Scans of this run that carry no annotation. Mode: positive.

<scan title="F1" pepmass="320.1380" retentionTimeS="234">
<mz_values>215.1282 235.0892 272.8523 274.8501 311.1339 293.0693 160.0477 205.0152 267.1068 295.8717 254.8439 116.9622 121.0999 245.0913 247.0428 182.0580 312.1293 160.9884 147.0333 256.8858 320.1335 275.9138</mz_values>
<intensity_values>100 50 42 35 32 32 23 18 18 16 16 14 13 13 13 13 12 11 10 10 10 9</intensity_values>
</scan>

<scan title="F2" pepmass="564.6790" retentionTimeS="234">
<mz_values>133.0851 177.1115 89.0607 124.0795 155.0964 309.1923 117.0901 325.0570 164.1079 87.0457 156.9857 503.1420 102.0674 131.9722 133.9695 530.6637 115.9601 519.9034 269.1278 243.1551 146.0918 221.1390</mz_values>
<intensity_values>100 79 45 41 37 24 22 20 17 17 16 16 15 15 15 15 14 14 14 14 13 13</intensity_values>
</scan>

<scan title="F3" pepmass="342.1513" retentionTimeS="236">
<mz_values>215.1280 249.0407 257.1023 293.0652 178.9988 223.0848 337.0924 97.1035 125.0943 333.1419 245.0901 276.1164 201.0647 250.0430 197.1174 205.0168 251.0420 314.9320 107.0895 89.0589 189.1117 176.9834</mz_values>
<intensity_values>100 28 24 22 21 20 19 16 15 15 13 13 13 11 11 11 9 9 8 8 8 7</intensity_values>
</scan>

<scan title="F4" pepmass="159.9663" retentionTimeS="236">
<mz_values>159.9702 113.9644 131.9742 97.9685 141.9586 133.9898 134.9846 146.9624 153.9555 132.9772 115.9744 128.9498 135.9715 114.9709 125.9588 148.9771 108.0001 116.9763 90.9501 129.0720 150.0409 133.0715</mz_values>
<intensity_values>100 81 65 64 33 24 21 21 15 14 14 13 11 11 11 10 10 10 10 9 8 6</intensity_values>
</scan>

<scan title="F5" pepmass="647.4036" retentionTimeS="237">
<mz_values>215.1283 647.4084 629.3770 259.1528 89.0598 303.1783 133.0868 611.3597 216.1310 347.2073 644.0131 241.1449 612.3718 282.8881 645.3578 205.0155 630.3765 177.1150 197.1131 170.0866 622.0274 125.0936</mz_values>
<intensity_values>100 32 25 20 15 12 11 10 8 8 8 7 7 7 4 4 4 4 4 4 4 4</intensity_values>
</scan>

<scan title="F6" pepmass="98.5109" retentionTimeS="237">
<mz_values>96.0095 87.0041 97.0108 90.9480 77.9989 88.0052 87.1194 95.0127 96.1234 95.9349</mz_values>
<intensity_values>100 88 10 5 4 3 3 2 2 1</intensity_values>
</scan>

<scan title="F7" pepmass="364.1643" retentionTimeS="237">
<mz_values>215.1276 249.0397 125.0956 364.1697 293.0721 205.0170 223.0818 216.1312 182.0597 267.1049 147.0401 89.0601 178.9971 189.1106 355.1552 289.1263 204.0734 337.0897 223.0283 245.0967 276.1134 298.1153</mz_values>
<intensity_values>100 25 19 18 17 16 12 12 12 12 11 11 11 9 8 7 6 6 6 6 6 6</intensity_values>
</scan>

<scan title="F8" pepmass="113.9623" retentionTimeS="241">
<mz_values>90.9474 113.9634 108.9583 100.9435 99.0061 92.9476 91.9479</mz_values>
<intensity_values>100 91 40 15 2 1 1</intensity_values>
</scan>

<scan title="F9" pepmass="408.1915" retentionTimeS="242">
<mz_values>215.1270 408.1914 179.0016 381.1237 249.0430 336.8024 226.8974 308.8157 293.0723 344.8322 245.0934 89.0557 354.8133 288.1255 337.8109 326.8177 218.8704 282.8820 197.1191 275.0636 209.0177 247.0881</mz_values>
<intensity_values>100 33 24 23 22 22 21 17 16 15 15 13 13 12 12 11 11 11 11 11 10 10</intensity_values>
</scan>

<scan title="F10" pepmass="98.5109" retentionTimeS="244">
<mz_values>96.0094 87.0042 97.0095 95.0119 90.9487 78.0008 88.0043 84.9446 77.0003 88.1034</mz_values>
<intensity_values>100 76 10 7 7 4 3 2 1 1</intensity_values>
</scan>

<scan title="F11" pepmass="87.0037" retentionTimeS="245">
<mz_values>87.0043 77.9999</mz_values>
<intensity_values>100 5</intensity_values>
</scan>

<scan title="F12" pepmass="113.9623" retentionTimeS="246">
<mz_values>113.9635 90.9476 108.9580 100.9434 91.9485 109.9588</mz_values>
<intensity_values>100 84 36 11 2 1</intensity_values>
</scan>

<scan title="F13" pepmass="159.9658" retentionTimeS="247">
<mz_values>159.9694 113.9637 131.9760 97.9681 141.9585 146.9625 153.9562 115.9803 132.9703 118.9431 90.9480 148.9817 116.9755 135.9551 100.9454 133.9899 137.0504 74.9516 136.9439 149.9836 107.9486 156.9969</mz_values>
<intensity_values>100 43 34 31 21 15 13 13 12 12 12 10 9 9 7 6 5 5 5 5 5 5</intensity_values>
</scan>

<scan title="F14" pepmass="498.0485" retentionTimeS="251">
<mz_values>475.0345 449.0186 280.9873 324.9743 476.0398 387.0128 368.9691 325.0171 473.0324 281.9907 147.0346 133.0850 325.9792 265.9775 220.9898 278.9951 315.0051 89.0566 289.0211 388.0135 198.1296 155.0971</mz_values>
<intensity_values>100 56 49 40 36 32 26 25 22 19 18 17 16 15 14 13 13 13 12 12 11 11</intensity_values>
</scan>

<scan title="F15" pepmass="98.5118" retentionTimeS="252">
<mz_values>96.0095 87.0042 97.0108 90.9468 95.0119 88.0071 77.9994 82.9950 88.9503 86.0178 92.9478 86.0066 83.9990 86.9815</mz_values>
<intensity_values>100 76 15 12 6 4 4 3 2 2 1 1 1 1</intensity_values>
</scan>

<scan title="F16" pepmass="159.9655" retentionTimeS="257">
<mz_values>159.9689 113.9623 97.9696 131.9738 141.9579 150.9804 116.9769 132.9688 134.9785 146.9581 128.9517 133.9921 115.9744 113.8748 138.0498 99.9279 118.9423 153.9567 117.9602 118.9584 147.9673 142.9582</mz_values>
<intensity_values>100 54 38 33 33 13 12 11 10 10 10 8 8 7 5 4 4 4 4 4 4 4</intensity_values>
</scan>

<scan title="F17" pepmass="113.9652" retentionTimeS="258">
<mz_values>90.9477 113.9639 108.9581 100.9428 91.9482</mz_values>
<intensity_values>100 79 36 15 2</intensity_values>
</scan>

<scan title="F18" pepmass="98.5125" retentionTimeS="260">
<mz_values>96.0095 87.0042 97.0096 90.9475 95.0110 88.9529 88.0045 96.8875 77.9986 89.0031 86.0044 87.0371 74.9512 82.8694</mz_values>
<intensity_values>100 70 9 6 5 3 2 2 1 1 1 1 1 1</intensity_values>
</scan>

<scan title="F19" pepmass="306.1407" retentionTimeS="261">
<mz_values>99.0813 282.8834 306.1380 143.1090 226.8941 205.0182 190.8738 197.8890 182.0580 208.8847 144.1103 253.8978 226.0911 276.9034 254.8960 284.8810 286.0753 132.9627 249.0370 159.9696 293.0720 179.0015</mz_values>
<intensity_values>100 93 70 51 42 25 23 20 19 19 17 17 16 16 15 14 14 14 13 13 13 13</intensity_values>
</scan>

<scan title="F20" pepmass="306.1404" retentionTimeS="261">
<mz_values>282.8846 226.8924 99.0815 143.1070 190.8738 178.9964 254.8882 180.8900 253.8788 249.0408 100.0840 283.8896 264.8808 278.8959 281.8709 208.8823 223.0329 160.0457 179.8806 215.8978 254.0015 202.8843</mz_values>
<intensity_values>100 82 56 40 34 31 31 26 26 19 18 17 16 16 15 14 14 14 12 12 12 12</intensity_values>
</scan>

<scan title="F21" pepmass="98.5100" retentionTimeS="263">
<mz_values>96.0097 87.0049 90.9481 88.0039 88.9521 87.0290 84.0992 74.9533 88.9265 82.9959 78.0339 77.9995 86.0088 95.0136 90.0902</mz_values>
<intensity_values>100 95 12 3 2 2 2 1 1 1 1 1 1 1 1</intensity_values>
</scan>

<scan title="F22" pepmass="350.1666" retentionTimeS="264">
<mz_values>99.0803 350.1684 143.1064 205.0172 204.0680 249.0392 160.0471 293.9085 301.1362 208.8246 179.0005 203.0031 182.0552 117.0715 260.8974 116.9653 127.8904 235.9008 160.0289 315.8166 189.0717 235.0931</mz_values>
<intensity_values>100 88 58 17 15 14 13 12 12 12 12 12 11 10 9 9 9 9 8 8 8 8</intensity_values>
</scan>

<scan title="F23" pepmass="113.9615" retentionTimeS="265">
<mz_values>90.9477 113.9636 108.9582 100.9434 91.9473 91.0009 99.0060</mz_values>
<intensity_values>100 90 33 12 1 1 1</intensity_values>
</scan>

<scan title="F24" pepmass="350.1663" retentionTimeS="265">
<mz_values>350.1694 143.1065 182.0558 81.0327 223.0317 282.8848 298.1021 262.8613 235.1008 293.0689 337.0932 137.0943 208.8277 339.0940 217.0113 254.9019 138.0304 234.9640 324.8902 118.9667 268.9041 297.0998</mz_values>
<intensity_values>100 36 20 19 19 18 18 17 16 16 15 15 13 13 12 12 12 12 12 11 11 11</intensity_values>
</scan>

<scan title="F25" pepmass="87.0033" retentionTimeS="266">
<mz_values>87.0023 84.5039 75.4938 77.9989</mz_values>
<intensity_values>100 48 39 35</intensity_values>
</scan>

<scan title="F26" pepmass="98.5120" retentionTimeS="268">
<mz_values>96.0094 87.0047 90.9473 77.9992 86.0097 95.0076 97.0070 74.9530 88.0043 89.0048 85.9430</mz_values>
<intensity_values>100 85 8 6 3 3 3 2 2 1 1</intensity_values>
</scan>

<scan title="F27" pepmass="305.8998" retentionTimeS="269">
<mz_values>282.8844 226.8954 180.8858 281.8763 208.8813 253.8834 276.8951 264.8710 265.1389 190.8735 284.8843 216.9052 296.8978 99.0490 219.8519 254.8855 219.8743 281.9039 285.1107 286.8831 215.9043 237.8849</mz_values>
<intensity_values>100 37 23 21 17 17 16 10 9 9 9 9 9 8 8 8 7 7 7 7 7 7</intensity_values>
</scan>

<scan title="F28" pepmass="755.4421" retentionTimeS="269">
<mz_values>755.4377 177.1098 681.7668 753.4072 729.9417 228.8888 449.0442 143.0919 731.9174 640.6531 282.8847 265.1521 223.0242 280.8943 519.9965 363.2223 582.0100 751.4934 89.0586 274.8985 624.9576 385.1014</mz_values>
<intensity_values>100 12 12 10 10 7 7 6 6 6 6 6 6 6 6 5 5 5 5 5 5 5</intensity_values>
</scan>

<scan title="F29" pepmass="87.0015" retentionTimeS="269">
<mz_values>87.0044 77.9967 77.9389</mz_values>
<intensity_values>100 5 3</intensity_values>
</scan>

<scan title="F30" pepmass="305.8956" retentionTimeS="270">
<mz_values>282.8847 226.8924 253.8819 254.8869 208.8824 280.8858 179.8821 281.8727 190.8708 278.9051 217.9763 246.8568 195.9252 242.0141 271.8857 244.8190 224.8718 255.8884 271.9321 179.1116 284.0229 291.8429</mz_values>
<intensity_values>100 37 22 17 14 13 12 11 8 7 7 7 6 6 6 5 5 5 5 5 5 5</intensity_values>
</scan>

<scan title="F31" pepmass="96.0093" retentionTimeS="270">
<mz_values>96.0096 87.0042 86.0085 92.9977 86.1102 90.9474 87.0612</mz_values>
<intensity_values>100 64 8 7 7 6 6</intensity_values>
</scan>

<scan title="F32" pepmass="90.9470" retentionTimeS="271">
<mz_values>87.0047 88.0053 89.0017 90.9489 78.9988 86.0405 76.0006 86.0052</mz_values>
<intensity_values>100 28 18 16 11 6 6 5</intensity_values>
</scan>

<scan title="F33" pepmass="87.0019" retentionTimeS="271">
<mz_values>87.0041 84.5007 75.4986</mz_values>
<intensity_values>100 12 11</intensity_values>
</scan>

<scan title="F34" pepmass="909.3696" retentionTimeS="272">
<mz_values>909.3654 282.8857 885.8937 739.9670 855.6310 254.8947 455.9885 553.2946 375.1922 264.8712 695.9865 278.8943 602.0240 283.8807 751.9595 875.6755 346.8277 812.9144 396.7435 429.1169 867.8700 578.1832</mz_values>
<intensity_values>100 47 23 22 21 17 16 15 13 13 13 12 12 12 11 11 11 11 10 10 10 10</intensity_values>
</scan>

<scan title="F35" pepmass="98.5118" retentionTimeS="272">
<mz_values>96.0098 87.0047 97.0088 90.9481 77.9988 86.0073 88.9531 95.0134 88.0030 74.9545 95.1061 92.9998</mz_values>
<intensity_values>100 72 14 10 6 4 4 3 2 1 1 1</intensity_values>
</scan>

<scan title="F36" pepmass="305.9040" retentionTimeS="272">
<mz_values>282.8831 226.8914 253.8747 264.8717 281.8757 246.8702 296.9085 208.8829 236.8695 224.8940 244.8896 254.8886 207.0175 283.8833 276.8978 215.9080 281.9069 113.0593 133.9875 277.1100 304.2597 180.8881</mz_values>
<intensity_values>100 78 28 24 20 20 18 18 16 16 15 15 15 14 14 14 14 13 12 12 12 11</intensity_values>
</scan>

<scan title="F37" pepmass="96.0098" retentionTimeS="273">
<mz_values>96.0095 87.0044 94.0108 88.0056 86.0068 93.0010 77.9991 90.9486</mz_values>
<intensity_values>100 81 22 10 10 9 8 7</intensity_values>
</scan>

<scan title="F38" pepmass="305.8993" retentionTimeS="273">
<mz_values>282.8789 226.8936 208.8803 192.9792 254.8833 253.8866 264.8675 177.9775 197.8890 215.9066 132.9575 188.8744 190.8731 224.9036 190.8915 262.8774 173.8748 125.0987 130.0695 150.9540 218.8576 252.8875</mz_values>
<intensity_values>100 73 23 18 17 15 14 14 12 12 12 11 11 11 10 9 9 9 9 9 9 9</intensity_values>
</scan>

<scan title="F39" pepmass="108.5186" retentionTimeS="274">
<mz_values>87.0042 96.0096 86.0061 95.0142 105.0152 99.9494 98.0171 90.9481 77.9999 95.9517 90.9029 86.9491 106.0122 104.0175 88.9536 96.1229 98.0024 97.9277 96.1092</mz_values>
<intensity_values>100 82 32 26 23 6 5 4 4 3 3 3 3 2 2 2 2 2 2</intensity_values>
</scan>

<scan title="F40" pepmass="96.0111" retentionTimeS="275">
<mz_values>96.0097 87.0045 77.9670 90.9475</mz_values>
<intensity_values>100 24 9 8</intensity_values>
</scan>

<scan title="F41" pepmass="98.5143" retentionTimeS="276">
<mz_values>96.0095 87.0045 90.9473 86.0068 95.0124 77.9979 97.0102 88.0025 88.9529</mz_values>
<intensity_values>100 75 6 4 4 3 3 2 1</intensity_values>
</scan>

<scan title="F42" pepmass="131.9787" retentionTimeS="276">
<mz_values>121.9668 113.9634 90.9477 123.9644 120.9655 90.9029 80.9268 115.8694 108.9627 89.9639 126.9210 86.0956 108.9093 114.9663 88.0758 100.9448 122.0192 122.9643 123.9010</mz_values>
<intensity_values>100 63 19 7 6 6 5 5 4 4 4 4 4 3 3 3 3 3 3</intensity_values>
</scan>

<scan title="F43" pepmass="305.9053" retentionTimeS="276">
<mz_values>282.8824 226.8944 283.8838 253.9044 208.8811 296.9102 190.8717 235.0624 198.1847 284.8855 254.8858 253.8789 162.8855 238.9074 178.8819 264.8686 214.9582 278.8991 279.8626 276.8865 216.9786 295.9208</mz_values>
<intensity_values>100 22 21 20 19 12 12 11 10 9 8 8 8 8 7 6 6 6 6 5 5 5</intensity_values>
</scan>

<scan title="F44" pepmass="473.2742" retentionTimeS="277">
<mz_values>473.2722 173.1316 464.0225 261.1130 208.8815 239.7328 249.0418 200.8724 409.1115 410.1123 159.9645 162.0041 430.7659 467.9928 385.7602 387.7751 151.9791 336.8042 203.0150 169.1217 289.9494 359.2417</mz_values>
<intensity_values>100 9 9 9 8 8 8 7 7 7 7 7 7 7 7 6 6 6 6 6 6 6</intensity_values>
</scan>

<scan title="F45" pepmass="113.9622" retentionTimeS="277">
<mz_values>90.9476 113.9636 108.9579 100.9428 108.0110 91.9486</mz_values>
<intensity_values>100 82 33 13 1 1</intensity_values>
</scan>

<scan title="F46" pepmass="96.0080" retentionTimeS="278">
<mz_values>87.0051 96.0085 92.9986 86.0049 94.0123 92.0023 88.9527</mz_values>
<intensity_values>100 87 22 14 11 8 5</intensity_values>
</scan>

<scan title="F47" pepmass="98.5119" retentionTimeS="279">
<mz_values>96.0095 87.0044 95.0118 90.9472 97.0095 88.0037 77.9991 86.0064</mz_values>
<intensity_values>100 72 7 5 5 5 4 2</intensity_values>
</scan>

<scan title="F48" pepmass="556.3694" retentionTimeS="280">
<mz_values>169.1219 556.3672 539.3358 170.1275 541.4040 180.8864 115.9613 260.1367 283.1644 133.9717 279.8225 434.4350 233.1712 246.8085 273.1616 254.8655 496.4134 133.0788 159.9956 370.9447 218.1010 106.8703</mz_values>
<intensity_values>100 82 31 19 13 13 12 11 11 11 11 11 10 10 10 10 10 9 9 9 9 8</intensity_values>
</scan>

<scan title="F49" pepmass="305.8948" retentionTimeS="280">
<mz_values>282.8844 226.8941 208.8837 246.8623 276.8961 215.9033 296.9000 224.8966 254.8938 177.8651 260.8667 264.8747 203.0835 273.9010 253.8820 258.8728 236.9023 119.0889 162.8810 218.8551 97.0658 130.9865</mz_values>
<intensity_values>100 97 36 23 16 14 13 13 12 12 11 10 10 10 9 9 9 8 8 8 8 8</intensity_values>
</scan>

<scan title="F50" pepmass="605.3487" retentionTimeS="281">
<mz_values>605.3497 282.8859 115.9631 208.8919 381.1292 360.0622 166.0995 459.1383 334.8112 602.4103 117.0705 540.6793 267.0583 450.2414 570.7788 428.9985 495.6589 516.0346 124.0815 437.2479 585.3763 305.9092</mz_values>
<intensity_values>100 12 6 5 4 4 4 4 4 4 3 3 3 3 3 3 3 3 3 3 3 3</intensity_values>
</scan>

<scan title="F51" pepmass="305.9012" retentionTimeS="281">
<mz_values>282.8821 226.8947 264.8756 253.8807 253.9054 236.0435 276.9006 190.8747 281.8794 218.8631 198.9013 254.8864 224.8984 208.8806 238.8904 141.9577 284.8829 304.2350 138.0574 141.0532 190.8054 239.8803</mz_values>
<intensity_values>100 92 46 27 23 20 20 17 15 15 15 15 14 14 13 13 13 13 12 12 12 11</intensity_values>
</scan>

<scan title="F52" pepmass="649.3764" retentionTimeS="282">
<mz_values>649.3784 282.8868 334.8122 482.7310 290.8005 469.0393 634.8323 474.6666 622.0325 464.7195 169.1145 462.7194 177.1158 133.0875 278.1681 115.0571 423.1274 133.9693 408.9059 547.5123 507.2826 585.9557</mz_values>
<intensity_values>100 14 10 8 8 7 6 6 6 5 5 5 5 5 5 5 5 5 5 5 5 5</intensity_values>
</scan>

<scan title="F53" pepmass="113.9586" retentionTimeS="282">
<mz_values>90.9474 108.9580 100.9435 91.9463</mz_values>
<intensity_values>100 24 14 1</intensity_values>
</scan>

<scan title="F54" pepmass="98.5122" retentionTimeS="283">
<mz_values>96.0094 87.0046 90.9483 97.0112 86.0059 77.9988 88.0042 95.0122 85.9681 96.1035</mz_values>
<intensity_values>100 86 11 8 7 5 4 4 1 1</intensity_values>
</scan>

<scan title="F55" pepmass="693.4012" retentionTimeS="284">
<mz_values>693.4057 622.0375 536.8824 282.8839 307.8508 626.9124 596.8240 536.3671 167.9533 644.1511 308.8143 372.7227 163.0026 194.0263 539.9929 124.0803 258.9272 336.8063 245.0086 586.4984 600.1378 331.9569</mz_values>
<intensity_values>100 13 8 8 7 7 7 6 6 6 6 6 6 6 6 5 5 5 5 5 5 5</intensity_values>
</scan>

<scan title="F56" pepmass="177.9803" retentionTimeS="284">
<mz_values>119.0504 152.9638 141.9571 167.0259 91.0522 144.9814 138.0188 155.9364 149.9901 131.0003 155.9826 157.9333 128.9499 135.9264 135.9666 118.9427 159.1163</mz_values>
<intensity_values>100 85 57 54 51 49 46 45 39 36 36 36 34 34 34 31 30</intensity_values>
</scan>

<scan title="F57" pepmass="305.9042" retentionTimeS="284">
<mz_values>282.8809 226.8939 253.8809 190.8689 253.9082 254.8887 215.8982 280.8833 283.8847 284.8928 264.8740 197.8882 276.9046 235.8685 214.8972 97.0629 281.0585 180.8898 281.8712 101.0579 132.9633 107.0873</mz_values>
<intensity_values>100 49 24 22 19 15 14 13 11 11 11 10 10 9 9 8 8 7 7 7 7 7</intensity_values>
</scan>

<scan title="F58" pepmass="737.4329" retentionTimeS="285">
<mz_values>737.4298 169.1264 160.1346 282.8786 133.9694 477.9829 444.9574 604.9758 715.9521 133.0864 647.2462 387.6915 596.0573 187.8193 533.6887 618.2139 627.3654 120.0986 435.2125 415.7399 336.8108 554.9000</mz_values>
<intensity_values>100 15 15 14 14 14 14 13 13 13 13 12 12 11 11 11 11 10 10 10 9 9</intensity_values>
</scan>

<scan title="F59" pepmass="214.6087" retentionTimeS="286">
<mz_values>185.0902 212.1043 203.1024 180.1005 194.0942 198.1107 149.9374 131.9734 171.0931 189.1032 113.0915 113.9649 167.0815 95.0856 131.9298 211.1100 83.0871 209.0714 183.0108 173.9860 159.0090 180.0711</mz_values>
<intensity_values>100 93 53 52 49 46 45 42 32 32 22 21 20 19 19 18 15 15 14 13 13 13</intensity_values>
</scan>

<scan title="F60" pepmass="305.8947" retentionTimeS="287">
<mz_values>226.8928 282.8790 253.8804 254.8857 264.8738 281.8738 190.8814 238.8958 215.9044 176.0670 200.1173 212.8955 246.8587 233.0059 284.8830 216.8981 218.8629 231.8759 130.9989 244.8850 249.8622 276.9026</mz_values>
<intensity_values>100 80 32 30 25 22 20 17 15 14 14 14 13 12 12 12 12 11 10 10 10 10</intensity_values>
</scan>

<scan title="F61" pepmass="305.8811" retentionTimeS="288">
<mz_values>282.8821 226.8924 208.8831 206.8883 253.8828 238.8905 246.8593 264.8738 280.8908 237.8856 254.8880 190.8688 215.9016 197.8893 207.8977 299.0607 85.1016 220.8816 277.0137 198.8947 218.0998 240.1206</mz_values>
<intensity_values>100 60 19 16 16 13 10 9 9 9 9 8 8 7 7 6 6 6 6 6 6 6</intensity_values>
</scan>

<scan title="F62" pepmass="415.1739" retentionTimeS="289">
<mz_values>410.1652 131.9728 392.1534 393.1577 411.1628 208.8858 190.9232 113.9628 248.9047 195.9440 152.9501 413.2444 366.8081 398.1935 398.8703 254.8866 186.8828 323.7949 344.1979 133.9675 282.0941 350.8492</mz_values>
<intensity_values>100 44 35 24 23 19 19 15 15 14 14 14 13 13 13 13 13 13 13 12 12 12</intensity_values>
</scan>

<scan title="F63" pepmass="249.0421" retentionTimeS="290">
<mz_values>249.0428 178.9987 223.0274 134.9768 205.0170 224.9314 152.9860 247.0218 209.9558 113.9674 210.9957 153.9627 222.8864 189.0611 204.8685 186.9297 130.9714 216.9127 124.0883 238.9150 234.9845 244.9400</mz_values>
<intensity_values>100 43 15 14 14 9 8 8 7 7 7 7 7 6 6 6 5 5 5 5 5 5</intensity_values>
</scan>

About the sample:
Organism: Homo sapiens
Instrument: maXis
Study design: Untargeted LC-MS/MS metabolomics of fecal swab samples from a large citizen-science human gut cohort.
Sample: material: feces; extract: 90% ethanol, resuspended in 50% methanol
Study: AmericanGut3K dataset
Tags: Fecal
Accession: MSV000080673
